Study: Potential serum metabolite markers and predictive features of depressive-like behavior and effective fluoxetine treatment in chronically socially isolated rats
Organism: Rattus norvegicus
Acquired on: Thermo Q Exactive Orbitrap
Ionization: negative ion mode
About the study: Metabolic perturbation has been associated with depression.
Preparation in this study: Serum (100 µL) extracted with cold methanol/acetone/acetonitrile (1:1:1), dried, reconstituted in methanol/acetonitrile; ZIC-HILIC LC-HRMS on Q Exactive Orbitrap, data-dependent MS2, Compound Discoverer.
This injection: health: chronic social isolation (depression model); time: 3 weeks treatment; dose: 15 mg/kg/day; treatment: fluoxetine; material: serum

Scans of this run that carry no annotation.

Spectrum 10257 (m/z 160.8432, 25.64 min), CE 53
65.8400: 91
66.4195: 95
72.4203: 86
83.1758: 85
83.9958: 86
97.7684: 98
127.8271: 96
156.2613: 90
160.8429: 999

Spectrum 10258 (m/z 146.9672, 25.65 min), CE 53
54.8396: 28
59.0139: 31
61.9882: 999
68.8092: 30
72.1558: 27
77.4423: 30
77.6934: 29
82.4176: 31
97.6027: 30
102.9498: 41

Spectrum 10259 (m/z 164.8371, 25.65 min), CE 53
61.4803: 201
62.5887: 221
81.3598: 221
88.4623: 224
109.8692: 239
131.4063: 267
164.8371: 999

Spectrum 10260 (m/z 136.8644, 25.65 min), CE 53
51.5332: 284
56.8013: 250
59.7393: 240
93.0356: 999
136.8640: 764

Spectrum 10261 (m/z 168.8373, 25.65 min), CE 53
57.1111: 516
71.2420: 499
95.5290: 567
128.2099: 639
145.1930: 545
168.8371: 999

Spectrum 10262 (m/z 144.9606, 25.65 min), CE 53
56.0906: 518
56.6933: 540
58.9755: 622
60.9752: 594
71.3711: 726
91.9769: 999
95.8094: 895

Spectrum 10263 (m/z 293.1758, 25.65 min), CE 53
67.9656: 738
74.0147: 999
95.8630: 774
169.9433: 928
170.9843: 895

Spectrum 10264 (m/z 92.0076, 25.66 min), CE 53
53.3102: 999
61.7186: 954

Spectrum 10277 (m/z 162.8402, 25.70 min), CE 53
91.0972: 79
94.9509: 80
110.0654: 76
158.8424: 82
162.8404: 999

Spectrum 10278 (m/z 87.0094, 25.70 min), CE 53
60.1380: 548
82.0107: 736
87.0095: 999

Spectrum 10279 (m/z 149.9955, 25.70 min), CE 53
54.9323: 479
63.0083: 576
73.0315: 486
73.9845: 504
102.9581: 490
130.9380: 626
136.1518: 547
149.9971: 999

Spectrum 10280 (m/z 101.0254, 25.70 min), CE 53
51.2108: 884
63.6574: 999
91.9716: 840
96.3491: 961

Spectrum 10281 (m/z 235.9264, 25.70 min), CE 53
52.0020: 659
91.9738: 999
112.0682: 752
137.0322: 797
137.1142: 762
181.1882: 844

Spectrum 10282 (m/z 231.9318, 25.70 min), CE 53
54.2839: 699
56.5790: 766
62.6217: 978
69.1717: 880
85.6996: 908
135.4486: 939
205.1799: 999

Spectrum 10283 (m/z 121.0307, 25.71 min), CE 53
50.9603: 406
67.1972: 403
76.5161: 381
81.7785: 378
121.0311: 999

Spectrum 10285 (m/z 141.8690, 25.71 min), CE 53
56.7624: 880
63.5741: 859
63.7050: 999
66.1974: 848
72.2393: 971
80.9626: 760
90.0403: 865
104.1539: 971
113.3401: 998

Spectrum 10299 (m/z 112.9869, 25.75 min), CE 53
68.9957: 999
74.4666: 125
94.9928: 130

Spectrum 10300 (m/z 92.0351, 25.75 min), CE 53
51.5055: 75
61.8941: 84
67.3118: 75
68.5307: 94
81.0365: 81
92.0352: 999

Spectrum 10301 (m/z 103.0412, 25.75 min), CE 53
57.0344: 757
59.0138: 999
73.0298: 590
95.9948: 344
103.0410: 801

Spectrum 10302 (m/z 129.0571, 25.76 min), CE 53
56.5063: 788
68.0186: 650
68.5691: 682
84.9436: 999
95.3778: 822
121.7725: 761

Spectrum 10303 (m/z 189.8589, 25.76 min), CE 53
59.0800: 211
61.9883: 749
143.8667: 999
152.0598: 263
161.8772: 772

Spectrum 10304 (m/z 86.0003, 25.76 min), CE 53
59.2714: 272
62.1605: 236
65.0824: 248
71.8104: 275
72.7163: 274
74.9068: 304
75.8356: 263
86.0002: 999

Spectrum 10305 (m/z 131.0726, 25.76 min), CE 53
53.3080: 397
59.7308: 458
66.4297: 459
75.2741: 415
85.0665: 999
91.9743: 539
100.3289: 425
102.5852: 464
117.7188: 531
131.0730: 793

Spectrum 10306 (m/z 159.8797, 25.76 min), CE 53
50.4574: 629
51.6879: 814
51.7317: 683
55.3235: 710
57.9750: 734
62.8492: 779
141.8692: 999

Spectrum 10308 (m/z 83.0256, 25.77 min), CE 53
51.9512: 327
53.3342: 405
66.6417: 424
67.7088: 444
83.0256: 999

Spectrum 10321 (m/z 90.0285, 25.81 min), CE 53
50.2445: 47
90.0285: 999

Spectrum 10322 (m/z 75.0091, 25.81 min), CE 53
54.5752: 104
58.6913: 112
59.7664: 121
75.0089: 999

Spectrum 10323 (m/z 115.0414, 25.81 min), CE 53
59.4320: 892
60.1408: 769
62.9034: 811
80.2092: 852
107.8750: 999

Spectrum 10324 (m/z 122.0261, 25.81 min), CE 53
66.9929: 437
91.9744: 576
94.0309: 643
122.0266: 999

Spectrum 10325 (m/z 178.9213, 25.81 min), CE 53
57.9754: 999
58.8558: 506
90.3351: 547
102.1132: 598
120.6330: 619
122.8953: 699
147.2856: 672
176.7620: 594

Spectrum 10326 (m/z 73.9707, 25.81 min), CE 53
66.0979: 999

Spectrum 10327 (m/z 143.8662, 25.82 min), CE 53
51.2959: 818
66.9730: 999
78.9155: 802
91.9758: 890

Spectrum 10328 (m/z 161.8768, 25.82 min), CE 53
51.8474: 896
67.0923: 796
111.6639: 880
113.5991: 999

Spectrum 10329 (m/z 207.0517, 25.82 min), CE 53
57.6099: 753
59.8713: 697
60.3320: 754
60.5005: 683
62.2680: 712
65.8823: 821
84.5244: 699
91.9735: 999
108.7629: 718
129.9223: 779
139.4198: 853
200.4982: 848

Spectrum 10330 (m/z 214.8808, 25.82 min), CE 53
54.4470: 703
55.3978: 664
59.9873: 888
60.5651: 798
71.0040: 762
72.7649: 795
92.5616: 863
161.2551: 999
180.3665: 977

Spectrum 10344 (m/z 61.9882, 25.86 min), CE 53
61.9883: 999

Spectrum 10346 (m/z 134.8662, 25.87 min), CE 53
73.0139: 110
84.0008: 123
105.0074: 126
134.8669: 999

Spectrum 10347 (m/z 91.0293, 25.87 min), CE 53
53.5392: 280
67.7518: 232
91.0297: 999

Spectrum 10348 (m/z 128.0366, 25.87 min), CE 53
56.4422: 479
69.8234: 460
69.9307: 492
81.6461: 571
83.3733: 509
105.3550: 556
110.9136: 509
111.5321: 523
128.0370: 999

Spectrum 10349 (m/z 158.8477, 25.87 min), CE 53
55.8748: 767
59.4079: 778
60.2497: 719
65.7064: 746
68.1634: 934
79.1801: 848
89.3826: 889
91.9758: 930
100.4864: 867
107.8603: 978
124.1945: 999
127.3628: 942

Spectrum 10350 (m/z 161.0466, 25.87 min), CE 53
60.0215: 800
96.0532: 999

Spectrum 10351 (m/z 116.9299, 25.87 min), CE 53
57.1516: 289
70.2492: 273
71.6687: 355
99.9268: 999
112.9166: 305
116.9300: 746

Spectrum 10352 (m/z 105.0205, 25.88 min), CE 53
53.3534: 819
57.1482: 902
57.2156: 826
67.6226: 999
73.7964: 896

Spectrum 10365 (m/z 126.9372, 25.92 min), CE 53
53.1536: 544
55.6894: 642
58.4529: 566
78.0864: 624
78.7331: 617
80.9406: 601
82.9465: 999

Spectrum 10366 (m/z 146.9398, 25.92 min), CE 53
61.9883: 999
89.0250: 66
99.8978: 35
131.8667: 40

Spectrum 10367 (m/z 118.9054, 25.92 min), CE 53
54.1026: 859
55.3661: 758
102.3499: 999
104.7047: 811

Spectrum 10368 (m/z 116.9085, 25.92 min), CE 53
63.9453: 360
94.9545: 293
99.9268: 999

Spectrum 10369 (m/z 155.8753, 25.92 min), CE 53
57.9755: 999
63.0731: 126
91.9758: 197
155.8755: 205

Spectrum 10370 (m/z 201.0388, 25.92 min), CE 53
78.0252: 274
89.0252: 999
96.9367: 249
135.8581: 278

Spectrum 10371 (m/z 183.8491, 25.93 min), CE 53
53.7361: 280
57.9755: 999
85.1627: 329
92.5975: 380
109.2227: 329
119.4917: 311
150.3755: 379
159.8050: 364

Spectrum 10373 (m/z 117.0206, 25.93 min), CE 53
70.8822: 363
73.0297: 374
99.9268: 999

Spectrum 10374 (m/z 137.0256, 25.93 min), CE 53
50.9961: 153
78.0341: 236
93.0354: 999
117.9784: 263

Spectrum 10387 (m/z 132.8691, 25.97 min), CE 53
62.0235: 102
63.0417: 85
78.0278: 118
132.8693: 999

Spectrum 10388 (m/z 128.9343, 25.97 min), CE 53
50.6641: 590
59.5088: 636
61.9282: 650
80.2909: 737
84.9432: 999
110.0614: 777
120.2685: 817

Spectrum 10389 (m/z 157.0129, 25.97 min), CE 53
60.0549: 142
74.0841: 171
78.9288: 164
89.0253: 999

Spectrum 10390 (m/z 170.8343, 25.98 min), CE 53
59.3302: 260
61.5248: 310
62.5870: 253
63.9578: 280
79.1754: 273
81.3045: 350
91.2987: 311
135.4886: 403
135.6230: 333
155.7954: 444
170.8342: 999

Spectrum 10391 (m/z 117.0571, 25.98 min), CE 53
71.9470: 325
73.0300: 455
99.9269: 999
102.8500: 383
113.1551: 344

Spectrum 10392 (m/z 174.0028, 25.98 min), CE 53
60.9292: 89
61.9884: 999
89.9553: 82
152.1026: 99

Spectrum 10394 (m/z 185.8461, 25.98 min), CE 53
57.9756: 999
59.1787: 314
61.9883: 327
70.6304: 311
73.3554: 315
147.7297: 333

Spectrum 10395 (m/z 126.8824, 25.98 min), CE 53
57.5548: 706
68.5034: 744
77.1698: 741
82.9466: 999
99.1359: 726
104.1833: 745

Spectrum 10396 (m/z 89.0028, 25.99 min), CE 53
71.0138: 999
87.0094: 613

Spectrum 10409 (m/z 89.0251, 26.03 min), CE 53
71.0140: 34
87.0095: 24
89.0252: 999

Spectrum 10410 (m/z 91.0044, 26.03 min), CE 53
58.0558: 999
62.9240: 964
78.0314: 997

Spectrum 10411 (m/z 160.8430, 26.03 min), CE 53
50.1866: 57
57.6563: 64
76.6539: 68
80.2143: 70
106.2094: 63
114.1890: 76
119.7780: 63
160.8432: 999

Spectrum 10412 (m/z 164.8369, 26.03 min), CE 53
51.0828: 171
65.7196: 157
69.4601: 160
74.4760: 229
78.0241: 203
92.4489: 190
164.8371: 999

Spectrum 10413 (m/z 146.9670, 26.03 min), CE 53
61.9883: 999
67.9262: 31
82.9005: 37
89.0255: 38

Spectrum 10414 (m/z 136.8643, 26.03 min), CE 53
52.2663: 262
62.1571: 254
64.5972: 250
65.6577: 331
73.7377: 283
93.0356: 843
95.4089: 297
108.2098: 294
136.8643: 999

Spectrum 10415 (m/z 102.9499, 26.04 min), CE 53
57.0344: 832
59.0136: 742
73.0297: 999
94.9036: 509

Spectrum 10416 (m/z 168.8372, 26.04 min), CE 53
56.6938: 724
57.4998: 762
73.2696: 975
97.2094: 953
126.5742: 999
151.4601: 929

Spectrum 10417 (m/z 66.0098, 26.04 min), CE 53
59.1777: 86
59.3133: 60
66.0097: 999

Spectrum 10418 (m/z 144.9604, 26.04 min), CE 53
52.9722: 887
54.3047: 833
55.2818: 796
73.0008: 978
75.9751: 999

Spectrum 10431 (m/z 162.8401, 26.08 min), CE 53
65.5419: 46
66.1286: 46
126.8206: 52
162.8403: 999

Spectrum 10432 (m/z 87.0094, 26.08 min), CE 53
51.8416: 308
54.7891: 343
67.4561: 308
73.9052: 367
87.0094: 999

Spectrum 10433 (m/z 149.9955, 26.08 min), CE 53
66.1251: 792
66.8394: 741
71.5365: 767
103.2148: 999
121.7975: 891
146.3180: 977
149.9967: 992
